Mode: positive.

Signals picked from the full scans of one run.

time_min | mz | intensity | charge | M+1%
0.07 | 186.956 | 2.8e1 | - | -
0.11 | 111.021 | 1.4e1 | - | -
0.12 | 143.962 | 2.1e1 | - | -
0.14 | 113.965 | 5.3e1 | - | -
0.14 | 128.955 | 4.0e1 | - | -
0.22 | 142.962 | 1.2e1 | - | -
0.24 | 159.967 | 1.4e1 | - | -
0.25 | 258.891 | 1.3e1 | - | -
0.30 | 142.962 | 1.4e1 | - | -
0.31 | 158.004 | 1.9e1 | - | -
0.33 | 186.958 | 3.4e1 | - | -
0.36 | 128.953 | 4.2e1 | - | -
0.41 | 139.972 | 1.3e1 | - | -
0.46 | 145.934 | 3.2e1 | - | -
0.49 | 118.944 | 1.3e1 | - | -
0.51 | 117.935 | 2.5e1 | - | -
0.54 | 143.962 | 2.9e1 | - | -
0.54 | 158.005 | 1.7e1 | - | -
0.58 | 118.942 | 1.4e1 | - | -
0.59 | 158.002 | 1.5e1 | - | -
0.61 | 102.012 | 1.4e1 | - | -
0.67 | 112.115 | 2.3e1 | - | -
0.68 | 129.140 | 4.1e1 | - | -
0.70 | 569.839 | 4.2e1 | - | -
0.70 | 417.875 | 3.7e1 | - | -
0.70 | 130.018 | 2.8e1 | - | -
0.70 | 329.902 | 2.1e1 | - | -
0.71 | 757.822 | 7.0e1 | - | -
0.71 | 870.816 | 6.9e1 | - | -
0.71 | 731.752 | 5.8e1 | - | -
0.71 | 300.905 | 5.7e1 | - | -
0.71 | 583.898 | 5.4e1 | - | -
0.71 | 475.775 | 5.3e1 | - | -
0.71 | 497.913 | 5.2e1 | - | -
0.71 | 759.814 | 4.5e1 | - | -
0.71 | 897.780 | 3.9e1 | - | -
0.71 | 367.876 | 3.8e1 | - | -
0.71 | 115.990 | 3.7e1 | - | -
0.71 | 884.795 | 3.5e1 | - | -
0.71 | 116.986 | 3.4e1 | - | -
0.71 | 984.788 | 3.2e1 | - | -
0.71 | 1057.262 | 2.1e1 | - | -
0.71 | 1012.774 | 1.6e1 | - | -
0.72 | 584.887 | 7.0e1 | - | -
0.72 | 785.816 | 6.7e1 | - | -
0.72 | 285.898 | 5.6e1 | - | -
0.72 | 901.785 | 5.4e1 | - | -
0.72 | 110.310 | 5.0e1 | - | -
0.72 | 753.850 | 4.6e1 | - | -
0.72 | 902.764 | 4.1e1 | - | -
0.72 | 242.002 | 3.9e1 | - | -
0.72 | 105.005 | 3.5e1 | - | -
0.72 | 153.033 | 3.4e1 | - | -
0.72 | 152.039 | 3.4e1 | - | -
0.72 | 368.887 | 3.2e1 | - | -
0.72 | 570.845 | 3.1e1 | - | -
0.72 | 1014.757 | 3.0e1 | - | -
0.72 | 265.933 | 2.8e1 | - | -
0.72 | 813.810 | 2.7e1 | - | -
0.72 | 931.738 | 2.6e1 | - | -
0.72 | 1058.743 | 2.0e1 | - | -
0.72 | 1040.776 | 1.6e1 | - | -
0.73 | 529.863 | 7.1e1 | - | -
0.73 | 786.805 | 6.9e1 | - | -
0.73 | 446.829 | 5.9e1 | - | -
0.73 | 582.889 | 5.5e1 | - | -
0.73 | 117.946 | 5.2e1 | - | -
0.73 | 499.888 | 5.1e1 | - | -
0.73 | 454.901 | 4.7e1 | - | -
0.73 | 682.829 | 4.2e1 | - | -
0.73 | 500.892 | 4.0e1 | - | -
0.73 | 484.851 | 3.9e1 | - | -
0.73 | 842.823 | 3.7e1 | - | -
0.73 | 232.933 | 3.2e1 | - | -
0.73 | 149.956 | 1.9e1 | - | -
0.73 | 355.940 | 1.6e1 | - | -
0.74 | 452.900 | 6.7e1 | - | -
0.74 | 100.026 | 6.0e1 | - | -
0.74 | 123.041 | 4.6e1 | - | -
0.74 | 588.813 | 3.8e1 | - | -
0.74 | 133.002 | 3.5e1 | - | -
0.74 | 817.757 | 2.9e1 | - | -
0.74 | 1072.729 | 1.8e1 | - | -
0.74 | 1029.759 | 1.7e1 | - | -
0.74 | 482.854 | 5.8e1 | - | -
0.74 | 585.892 | 4.9e1 | - | -
0.74 | 567.838 | 4.9e1 | - | -
0.79 | 1180.337 | 6.2e1 | - | -
0.86 | 177.063 | 6.0e1 | - | -
0.87 | 113.001 | 5.9e1 | - | -
0.91 | 247.045 | 5.1e1 | - | -
0.92 | 1066.314 | 7.2e1 | - | -
0.92 | 1579.471 | 5.8e1 | - | -
0.92 | 1227.361 | 4.0e1 | - | -
0.92 | 131.054 | 2.5e1 | - | -
0.93 | 677.181 | 5.5e1 | - | -
0.93 | 652.224 | 5.4e1 | - | -
0.93 | 619.222 | 4.2e1 | - | -
0.93 | 109.030 | 3.7e1 | - | -
0.93 | 1569.465 | 3.6e1 | - | -
